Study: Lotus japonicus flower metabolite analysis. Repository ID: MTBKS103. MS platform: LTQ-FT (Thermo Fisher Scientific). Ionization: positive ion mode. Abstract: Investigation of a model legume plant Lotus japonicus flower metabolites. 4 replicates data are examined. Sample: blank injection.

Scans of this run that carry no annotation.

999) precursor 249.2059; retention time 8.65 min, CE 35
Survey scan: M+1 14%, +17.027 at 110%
[101.081,7%]
[115.054,36%]
[116.974,10%]
[173.002,100%]
[173.967,4%]
[174.993,7%]
[231.001,6%]

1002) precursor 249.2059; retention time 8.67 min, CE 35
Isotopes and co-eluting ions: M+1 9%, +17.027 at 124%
[100.945,7%]
[114.972,32%]
[117.067,11%]
[173.027,100%]
[175.151,4%]
[231.005,6%]

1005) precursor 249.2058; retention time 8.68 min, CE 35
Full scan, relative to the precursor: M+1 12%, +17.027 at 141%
[101.034,7%]
[114.944,29%]
[116.986,9%]
[172.977,100%]
[174.179,7%]
[175.106,5%]
[191.238,2%]
[231.023,5%]

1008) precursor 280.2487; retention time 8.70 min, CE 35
[145.041,4%]
[147.136,7%]
[148.986,38%]
[162.935,12%]
[166.979,16%]
[180.044,23%]
[204.876,100%]
[205.906,12%]
[233.142,5%]
[234.938,11%]
[237.769,19%]
[238.890,7%]
[240.005,5%]
[249.004,3%]
[261.044,6%]
[262.051,35%]
[263.053,15%]
[264.880,7%]

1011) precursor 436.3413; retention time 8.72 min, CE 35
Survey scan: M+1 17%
[149.059,3%]
[278.885,2%]
[390.967,100%]
[392.067,6%]

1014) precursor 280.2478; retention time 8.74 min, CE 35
[147.054,4%]
[149.062,31%]
[150.084,3%]
[162.982,11%]
[166.944,12%]
[179.988,18%]
[204.870,100%]
[206.012,13%]
[233.114,5%]
[234.129,4%]
[235.035,5%]
[238.870,6%]
[240.059,5%]
[249.069,5%]
[261.057,8%]
[262.081,33%]
[263.060,18%]
[265.114,4%]

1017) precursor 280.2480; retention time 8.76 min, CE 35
[145.044,4%]
[147.174,7%]
[149.075,36%]
[150.121,4%]
[163.000,10%]
[166.902,19%]
[180.043,29%]
[204.926,100%]
[206.049,14%]
[235.094,11%]
[237.262,8%]
[237.933,18%]
[238.935,6%]
[240.027,5%]
[249.102,4%]
[260.920,9%]
[262.121,40%]
[263.099,18%]

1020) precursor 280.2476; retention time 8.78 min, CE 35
[145.077,5%]
[147.014,6%]
[149.005,32%]
[163.003,13%]
[167.116,10%]
[180.117,24%]
[204.831,100%]
[205.875,9%]
[234.122,3%]
[235.022,9%]
[237.282,5%]
[237.918,11%]
[239.020,3%]
[240.146,3%]
[249.075,4%]
[261.077,9%]
[262.151,31%]
[263.067,13%]

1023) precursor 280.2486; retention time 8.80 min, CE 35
[144.990,6%]
[147.193,5%]
[149.010,32%]
[150.109,3%]
[162.994,12%]
[167.029,12%]
[180.207,22%]
[204.859,100%]
[205.927,11%]
[235.007,11%]
[237.744,16%]
[238.953,4%]
[239.984,4%]
[249.063,7%]
[261.001,9%]
[262.097,39%]
[263.103,10%]
[264.965,5%]

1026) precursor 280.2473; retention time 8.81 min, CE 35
[145.062,7%]
[147.157,7%]
[149.147,34%]
[163.039,10%]
[166.935,12%]
[180.109,26%]
[204.879,100%]
[205.888,15%]
[233.070,4%]
[234.217,5%]
[234.955,7%]
[237.845,17%]
[238.963,7%]
[239.922,4%]
[249.040,6%]
[261.024,10%]
[262.164,35%]
[263.105,12%]

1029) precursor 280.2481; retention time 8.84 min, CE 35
[147.024,6%]
[149.118,35%]
[150.133,4%]
[163.069,11%]
[166.976,12%]
[180.094,23%]
[204.887,100%]
[205.880,12%]
[234.244,6%]
[235.074,8%]
[237.794,21%]
[238.999,8%]
[240.061,5%]
[249.182,5%]
[255.757,4%]
[261.124,11%]
[262.125,39%]
[263.086,11%]

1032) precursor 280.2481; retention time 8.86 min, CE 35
[145.081,5%]
[147.094,7%]
[149.064,35%]
[163.035,9%]
[166.909,12%]
[180.021,21%]
[204.934,100%]
[206.001,7%]
[234.101,4%]
[234.960,8%]
[237.858,19%]
[238.952,5%]
[240.086,8%]
[249.112,4%]
[261.130,8%]
[262.179,30%]
[263.032,13%]
[265.088,4%]

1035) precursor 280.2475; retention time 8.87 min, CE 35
[145.028,4%]
[148.970,39%]
[150.069,4%]
[162.932,12%]
[167.010,14%]
[180.010,29%]
[204.841,100%]
[205.863,14%]
[223.048,3%]
[234.977,10%]
[237.286,3%]
[237.913,20%]
[238.857,8%]
[240.004,6%]
[248.914,4%]
[261.156,12%]
[262.115,34%]
[263.045,13%]

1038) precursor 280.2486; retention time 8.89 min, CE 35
[145.090,4%]
[147.080,3%]
[149.011,36%]
[162.966,11%]
[166.940,15%]
[180.150,28%]
[204.874,100%]
[205.999,14%]
[233.018,3%]
[234.119,3%]
[235.011,14%]
[237.868,13%]
[238.829,8%]
[239.976,9%]
[249.215,6%]
[261.159,12%]
[262.143,37%]
[263.150,20%]

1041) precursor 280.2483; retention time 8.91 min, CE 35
[145.008,5%]
[147.058,6%]
[149.042,39%]
[162.954,10%]
[167.072,17%]
[180.086,19%]
[204.838,100%]
[205.909,12%]
[234.186,4%]
[235.088,15%]
[237.811,24%]
[238.919,5%]
[239.843,4%]
[249.102,6%]
[261.019,10%]
[262.084,35%]
[262.994,18%]
[265.018,5%]

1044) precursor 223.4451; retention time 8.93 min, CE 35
[205.028,2%]
[207.034,100%]

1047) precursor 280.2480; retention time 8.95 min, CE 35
[85.020,3%]
[144.991,4%]
[147.119,6%]
[149.058,34%]
[162.925,13%]
[167.012,9%]
[180.180,22%]
[201.158,4%]
[204.921,100%]
[205.942,11%]
[234.243,5%]
[234.985,10%]
[237.747,21%]
[249.087,6%]
[261.049,8%]
[262.139,29%]
[263.107,16%]
[265.145,4%]

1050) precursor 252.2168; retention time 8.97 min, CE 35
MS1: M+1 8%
[207.070,100%]
[208.183,9%]
[235.074,2%]

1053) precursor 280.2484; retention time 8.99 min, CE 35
[144.975,4%]
[147.174,6%]
[149.027,33%]
[162.865,14%]
[167.058,15%]
[180.184,26%]
[204.878,100%]
[205.903,11%]
[234.129,4%]
[235.055,16%]
[237.834,13%]
[238.918,5%]
[239.915,6%]
[249.130,4%]
[261.042,10%]
[262.111,35%]
[263.029,15%]
[265.097,4%]

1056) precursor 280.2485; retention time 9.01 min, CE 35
[145.050,4%]
[147.101,4%]
[149.037,27%]
[162.907,10%]
[167.078,11%]
[180.150,18%]
[204.870,100%]
[205.847,12%]
[234.258,4%]
[234.997,9%]
[237.257,3%]
[237.885,11%]
[238.888,6%]
[240.020,5%]
[249.044,4%]
[261.032,6%]
[262.072,28%]
[262.983,13%]

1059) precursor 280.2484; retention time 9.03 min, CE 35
[147.044,5%]
[149.079,37%]
[163.029,11%]
[166.958,15%]
[180.039,26%]
[204.956,100%]
[205.901,13%]
[233.973,4%]
[234.947,14%]
[237.257,5%]
[237.919,17%]
[238.932,7%]
[240.015,5%]
[249.118,6%]
[261.045,11%]
[262.111,35%]
[263.156,17%]
[265.144,5%]

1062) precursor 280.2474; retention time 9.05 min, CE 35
[145.075,3%]
[147.112,6%]
[149.100,34%]
[162.971,10%]
[167.005,13%]
[180.011,18%]
[204.849,100%]
[205.973,7%]
[233.135,3%]
[234.261,4%]
[235.091,8%]
[237.761,15%]
[238.952,5%]
[249.120,4%]
[261.224,7%]
[262.096,26%]
[263.052,13%]
[265.083,5%]

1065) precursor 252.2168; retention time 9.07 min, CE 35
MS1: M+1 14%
[207.074,100%]
[208.139,12%]
[235.048,3%]

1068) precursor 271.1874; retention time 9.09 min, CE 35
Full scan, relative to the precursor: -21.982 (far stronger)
[85.084,9%]
[103.043,8%]
[127.034,24%]
[171.075,8%]
[225.044,25%]
[229.021,100%]
[230.210,37%]
[230.950,86%]
[234.972,15%]
[238.803,11%]
[242.919,21%]
[246.248,8%]
[247.168,10%]
[251.238,10%]
[252.315,15%]
[253.145,80%]
[254.060,11%]
[255.154,29%]

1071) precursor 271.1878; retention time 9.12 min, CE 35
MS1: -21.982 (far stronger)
[85.088,12%]
[127.003,20%]
[215.226,7%]
[224.214,9%]
[224.992,18%]
[226.164,13%]
[227.189,11%]
[228.839,91%]
[229.899,22%]
[230.954,100%]
[235.087,18%]
[243.068,14%]
[248.107,7%]
[249.072,8%]
[252.136,28%]
[253.164,69%]
[254.133,11%]
[254.965,8%]

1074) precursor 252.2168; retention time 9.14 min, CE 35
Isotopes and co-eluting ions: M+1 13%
[207.052,100%]
[208.095,9%]
[234.968,2%]

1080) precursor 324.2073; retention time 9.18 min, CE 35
[212.050,3%]
[268.137,100%]
[269.275,18%]
[278.959,13%]
[283.046,7%]

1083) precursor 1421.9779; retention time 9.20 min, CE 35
[866.008,10%]
[867.001,6%]
[877.923,10%]
[957.774,6%]
[977.879,31%]
[979.027,8%]
[1077.880,33%]
[1078.922,15%]
[1089.875,45%]
[1090.992,12%]
[1091.897,5%]
[1177.853,14%]
[1189.942,100%]
[1191.008,33%]
[1289.924,81%]
[1290.957,27%]
[1292.180,5%]
[1421.995,9%]

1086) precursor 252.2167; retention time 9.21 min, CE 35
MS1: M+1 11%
[197.199,2%]
[207.106,100%]
[208.098,11%]
[211.084,2%]
[235.015,3%]

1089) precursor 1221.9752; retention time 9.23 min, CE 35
[765.936,7%]
[766.938,5%]
[777.832,7%]
[857.898,6%]
[865.968,6%]
[867.103,4%]
[877.934,29%]
[878.887,7%]
[890.109,13%]
[957.828,5%]
[977.836,22%]
[979.015,11%]
[989.991,65%]
[991.023,12%]
[1070.021,5%]
[1089.912,100%]
[1090.971,23%]
[1091.891,6%]

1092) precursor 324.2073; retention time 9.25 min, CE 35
[212.127,3%]
[268.171,100%]
[269.227,15%]
[278.962,13%]
[283.019,6%]

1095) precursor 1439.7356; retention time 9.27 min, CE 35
[788.958,30%]
[1301.445,33%]
[1353.864,100%]

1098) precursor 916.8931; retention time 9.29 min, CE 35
[636.086,45%]
[683.915,100%]
[785.664,36%]
[841.657,62%]
[897.589,40%]
[899.242,84%]

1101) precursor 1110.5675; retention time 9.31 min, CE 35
[857.303,54%]
[1043.525,100%]

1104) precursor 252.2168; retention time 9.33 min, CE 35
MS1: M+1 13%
[207.093,100%]
[208.162,12%]
[235.081,2%]

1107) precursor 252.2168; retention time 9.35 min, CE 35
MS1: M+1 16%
[207.085,100%]
[208.093,10%]

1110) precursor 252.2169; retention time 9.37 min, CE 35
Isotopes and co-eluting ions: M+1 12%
[207.040,100%]
[208.138,13%]
[210.980,2%]
[235.065,3%]

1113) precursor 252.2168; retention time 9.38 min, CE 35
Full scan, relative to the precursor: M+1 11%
[207.065,100%]
[208.101,9%]
[235.059,3%]

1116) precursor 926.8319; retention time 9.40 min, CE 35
[357.034,18%]
[359.003,42%]
[708.532,72%]
[796.289,100%]

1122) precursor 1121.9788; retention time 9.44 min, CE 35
[554.051,3%]
[665.925,5%]
[677.502,3%]
[678.152,3%]
[757.868,5%]
[765.958,7%]
[777.980,13%]
[778.883,4%]
[790.013,6%]
[857.910,3%]
[877.934,28%]
[879.070,12%]
[889.959,38%]
[890.943,7%]
[969.820,5%]
[990.018,100%]
[991.083,23%]
[991.963,4%]

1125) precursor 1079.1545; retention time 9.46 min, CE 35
[1032.299,100%]

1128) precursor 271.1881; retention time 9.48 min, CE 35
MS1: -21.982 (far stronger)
[99.107,7%]
[102.857,5%]
[126.999,19%]
[215.258,5%]
[217.142,9%]
[224.124,9%]
[225.033,23%]
[228.916,100%]
[229.866,16%]
[230.901,90%]
[235.150,18%]
[243.020,11%]
[243.926,6%]
[248.813,5%]
[252.275,34%]
[253.006,85%]
[254.045,17%]
[255.017,12%]

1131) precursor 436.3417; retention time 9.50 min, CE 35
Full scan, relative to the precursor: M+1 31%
[149.124,3%]
[390.974,100%]
[392.069,6%]

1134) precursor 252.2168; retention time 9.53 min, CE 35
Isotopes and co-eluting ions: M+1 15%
[207.101,100%]
[208.073,12%]

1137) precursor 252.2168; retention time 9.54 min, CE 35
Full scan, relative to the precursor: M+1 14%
[207.087,100%]
[208.123,13%]
[235.288,4%]

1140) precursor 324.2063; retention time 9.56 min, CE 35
[212.206,4%]
[268.109,100%]
[269.215,19%]
[278.977,13%]
[282.908,7%]

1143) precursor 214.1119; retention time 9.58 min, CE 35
[111.053,7%]
[128.970,5%]
[152.990,4%]
[155.166,5%]
[158.033,7%]
[166.814,100%]
[167.826,10%]
[169.058,7%]
[170.991,13%]
[171.905,14%]
[172.950,32%]
[173.973,10%]
[177.170,10%]
[185.141,5%]
[187.014,6%]
[195.080,41%]
[196.036,23%]
[197.047,30%]

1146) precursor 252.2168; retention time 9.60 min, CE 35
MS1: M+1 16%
[207.084,100%]
[208.098,9%]
[235.075,2%]

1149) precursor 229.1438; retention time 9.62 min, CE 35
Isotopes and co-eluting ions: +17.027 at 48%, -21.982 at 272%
[83.040,4%]
[101.066,3%]
[111.078,5%]
[129.001,33%]
[141.095,4%]
[146.975,39%]
[182.983,3%]
[186.907,7%]
[193.163,13%]
[211.059,100%]
[212.088,6%]

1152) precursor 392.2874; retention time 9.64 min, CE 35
[148.991,100%]
[150.109,8%]
[166.979,22%]
[278.954,33%]
[279.980,5%]

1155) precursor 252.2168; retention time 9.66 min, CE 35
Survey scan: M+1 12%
[207.096,100%]
[208.122,11%]
[211.042,2%]
[235.257,2%]

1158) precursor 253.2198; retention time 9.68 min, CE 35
[207.077,100%]
[208.178,13%]
[235.034,3%]

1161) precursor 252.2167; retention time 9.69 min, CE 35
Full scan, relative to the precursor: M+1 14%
[197.182,2%]
[207.052,100%]
[208.057,9%]
[235.075,4%]

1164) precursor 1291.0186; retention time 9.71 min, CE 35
[422.902,98%]
[555.047,73%]
[755.029,45%]
[945.812,45%]
[946.789,94%]
[1158.629,100%]
[1183.617,43%]
[1270.758,54%]

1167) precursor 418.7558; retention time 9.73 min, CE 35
[275.221,12%]
[293.027,20%]
[318.916,22%]
[325.337,14%]
[332.906,14%]
[355.293,17%]
[358.072,18%]
[371.069,55%]
[371.854,24%]
[372.903,64%]
[374.067,14%]
[376.979,45%]
[377.894,34%]
[378.748,14%]
[399.035,60%]
[399.974,100%]
[401.031,35%]
[402.084,44%]

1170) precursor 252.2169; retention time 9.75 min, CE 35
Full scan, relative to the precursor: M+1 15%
[197.054,3%]
[207.046,100%]
[208.065,11%]
[235.105,3%]

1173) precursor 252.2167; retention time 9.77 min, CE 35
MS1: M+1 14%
[207.093,100%]
[208.127,9%]
[235.123,3%]

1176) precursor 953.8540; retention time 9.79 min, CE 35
[828.338,100%]
[869.415,99%]
[906.984,73%]

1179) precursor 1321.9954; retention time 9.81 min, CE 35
[553.678,4%]
[765.950,4%]
[865.869,9%]
[877.910,13%]
[879.051,5%]
[966.067,4%]
[977.964,27%]
[979.016,10%]
[989.913,31%]
[991.047,8%]
[1069.889,4%]
[1077.978,23%]
[1079.015,12%]
[1089.977,76%]
[1090.950,10%]
[1169.871,4%]
[1189.925,100%]
[1190.972,25%]

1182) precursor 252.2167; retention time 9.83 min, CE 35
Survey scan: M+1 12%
[207.100,100%]
[208.176,11%]
[235.002,4%]
